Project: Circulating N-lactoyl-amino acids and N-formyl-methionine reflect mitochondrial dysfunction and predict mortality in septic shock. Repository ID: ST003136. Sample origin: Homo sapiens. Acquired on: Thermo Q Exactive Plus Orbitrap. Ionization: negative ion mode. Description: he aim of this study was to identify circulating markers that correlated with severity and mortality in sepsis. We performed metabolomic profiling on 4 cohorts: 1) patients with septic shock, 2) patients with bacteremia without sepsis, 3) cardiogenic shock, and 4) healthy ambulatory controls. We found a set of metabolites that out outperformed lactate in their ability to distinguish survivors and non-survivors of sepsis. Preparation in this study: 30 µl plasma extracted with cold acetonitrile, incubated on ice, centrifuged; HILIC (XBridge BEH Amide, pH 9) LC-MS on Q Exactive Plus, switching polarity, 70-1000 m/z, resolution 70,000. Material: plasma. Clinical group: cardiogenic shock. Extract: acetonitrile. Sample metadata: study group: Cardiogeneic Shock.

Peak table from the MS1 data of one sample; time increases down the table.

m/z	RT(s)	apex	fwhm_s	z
215.015	259	3.7e4	10	-
251.114	260	4.7e5	5	-
120.038	260	3.2e5	7	-
294.113	260	2.9e5	8	2
153.030	260	1.3e5	7	-
574.092	260	6.5e4	6	-
353.161	260	5.4e4	12	-
227.129	260	4.1e4	6	-
140.010	261	1.8e5	8	-
527.213	261	1.2e5	6	-
489.178	261	1.0e5	7	1
539.250	261	1.0e5	7	-
184.013	261	8.5e4	7	-
139.026	261	8.2e4	7	-
175.018	261	8.0e4	4	-
145.051	261	4.4e4	14	-
589.232	261	3.2e4	5	-
114.997	261	3.2e4	28	-
254.080	262	6.3e5	5	-
312.109	262	6.1e5	5	-
256.077	262	2.7e5	5	-
208.935	262	1.4e5	7	-
223.061	262	1.0e5	5	-
994.957	262	8.9e4	5	-
613.360	262	8.2e4	6	1
96.021	262	6.6e4	7	-
97.005	262	6.0e4	8	-
916.865	262	5.6e4	5	-
171.947	262	3.8e4	5	-
106.655	262	3.7e4	6	-
269.212	262	2.2e4	11	-
146.046	264	7.2e5	5	-
207.087	264	1.6e5	5	-
165.077	264	1.3e5	5	-
121.039	264	1.0e5	10	-
415.198	264	8.5e4	5	-
125.900	264	7.5e4	24	-
429.177	264	7.5e4	7	-
194.906	264	6.5e4	14	-
210.932	264	6.0e4	7	-
981.852	264	2.5e4	6	-
216.088	265	1.2e5	10	-
261.029	265	7.9e4	7	-
138.023	265	4.4e4	5	-
136.863	265	3.1e4	23	-
156.067	265	2.7e4	23	-
107.025	265	2.5e4	22	-
98.976	265	2.0e4	10	-
212.090	266	1.4e5	6	-
130.091	266	1.4e5	5	-
219.077	266	1.1e5	7	-
914.877	266	8.3e4	6	-
115.921	266	4.0e4	15	-
241.217	266	2.6e4	10	-
797.829	267	5.5e5	12	1
857.850	267	3.6e5	20	1
160.061	267	2.7e5	5	-
833.806	267	2.6e5	10	1
483.151	267	2.5e5	6	-
859.832	267	2.3e5	10	1
128.072	267	2.0e5	6	-
130.083	267	1.1e5	5	-
277.083	267	8.7e4	8	-
170.080	267	4.7e4	6	-
108.046	267	4.3e4	33	-
809.808	267	3.3e4	11	-
849.780	267	3.2e4	6	-
129.031	267	2.3e4	11	-
135.045	267	2.1e4	8	-
212.023	268	1.4e5	5	-
879.832	268	9.8e4	7	-
146.082	268	8.0e4	6	-
181.014	268	5.1e4	7	-
220.971	268	4.3e4	18	-
939.854	268	4.1e4	7	-
242.985	268	3.5e4	36	-
873.825	268	3.3e4	8	-
915.809	268	3.3e4	5	-
939.772	268	3.0e4	5	-
331.033	268	2.9e4	5	-
335.650	268	2.6e4	5	-
881.811	268	2.3e4	6	-
936.915	270	3.2e5	5	-
74.025	270	2.3e5	27	-
152.996	270	1.5e5	5	-
114.936	270	9.6e4	13	-
963.814	270	5.1e4	8	-
220.887	270	4.3e4	32	-
162.049	270	2.3e4	12	-
133.051	271	7.0e5	5	-
187.038	271	5.3e5	6	-
82.954	271	4.6e5	20	-
283.078	271	3.0e5	7	1
381.152	271	2.2e5	5	-
189.035	271	1.9e5	6	-
211.082	271	1.4e5	7	-
249.079	271	1.2e5	6	-
220.083	271	9.2e4	14	-
878.947	271	7.6e4	6	-
126.056	271	5.1e4	12	-
304.044	271	5.0e4	6	-
264.093	271	4.4e4	5	-
217.961	271	2.5e4	12	-
215.994	271	2.0e4	6	-
369.134	272	3.6e5	10	1
124.002	272	2.5e5	37	-
300.112	272	2.0e5	5	-
924.898	272	2.0e5	6	1
914.923	272	1.9e5	7	1
337.125	272	1.4e5	4	-
137.036	272	1.1e5	8	-
118.969	272	9.2e4	10	-
163.061	272	8.7e4	13	-
100.077	272	7.8e4	5	-
938.967	272	6.2e4	6	-
205.119	272	5.7e4	10	-
198.090	272	5.7e4	7	-
280.104	272	3.8e4	14	-
227.005	272	3.3e4	25	-
93.046	272	2.4e4	5	-
200.043	272	2.3e4	10	-
208.119	272	2.0e4	5	-
142.051	273	3.1e5	10	-
230.047	273	2.5e5	6	-
150.039	273	2.4e5	10	-
188.036	273	1.8e5	7	-
206.002	273	1.2e5	6	-
193.035	273	1.2e5	13	-
181.037	273	1.1e5	8	-
279.089	273	1.1e5	6	-
138.017	273	9.0e4	6	-
92.928	273	8.5e4	11	-
176.056	273	6.9e4	5	-
94.925	273	6.6e4	10	-
262.955	273	5.1e4	13	-
270.039	273	3.8e4	5	-
232.026	273	3.7e4	6	-
773.831	273	3.3e4	17	-
233.057	273	3.1e4	7	-
198.976	273	3.0e4	7	-
280.978	273	2.9e4	7	-
132.946	273	2.6e4	23	-
344.959	273	2.6e4	8	-
157.037	273	2.5e4	10	-
77.021	274	9.2e5	5	-
73.030	274	4.8e5	18	-
181.009	274	3.5e5	17	-
371.149	274	3.2e5	6	-
342.140	274	2.8e5	4	-
116.972	274	2.8e5	16	-
285.094	274	2.1e5	5	-
340.125	274	1.6e5	8	-
114.936	274	1.2e5	10	-
204.971	274	1.2e5	16	-
260.023	274	1.1e5	8	-
100.041	274	1.1e5	12	-
120.996	274	9.6e4	7	-
173.026	274	9.4e4	5	-
319.077	274	8.9e4	6	-
328.984	274	8.3e4	16	-
305.023	274	7.2e4	13	-
233.021	274	6.5e4	6	-
222.937	274	5.6e4	11	-
282.005	274	4.8e4	8	-
306.060	274	4.6e4	5	-
220.945	274	3.7e4	13	-
194.046	274	3.6e4	12	-
238.968	274	3.4e4	16	-
270.943	274	3.1e4	12	-
159.103	274	2.8e4	23	-
102.020	276	5.4e5	10	-
367.136	276	2.2e5	5	-
82.030	276	2.2e5	11	-
299.098	276	1.4e5	10	-
365.120	276	1.3e5	6	-
374.113	276	1.1e5	4	-
263.012	276	9.8e4	16	-
527.286	276	9.8e4	7	-
310.107	276	7.5e4	8	-
217.053	276	6.5e4	7	-
282.119	276	5.9e4	6	-
307.084	276	5.6e4	18	-
286.974	276	5.1e4	14	-
322.009	276	4.1e4	8	-
156.965	276	3.9e4	14	-
104.027	276	3.8e4	6	-
345.016	276	3.4e4	13	-
196.983	276	2.8e4	12	-
410.988	276	2.7e4	11	-
159.030	276	2.7e4	8	-
278.987	276	2.1e4	12	-
324.094	277	2.2e5	10	1
147.066	277	1.7e5	5	-
259.013	277	1.7e5	4	-
171.041	277	1.4e5	6	-
211.001	277	1.2e5	4	1
132.996	277	8.0e4	10	-
372.097	277	6.7e4	7	-
113.061	277	5.5e4	6	-
197.093	277	2.6e4	14	-
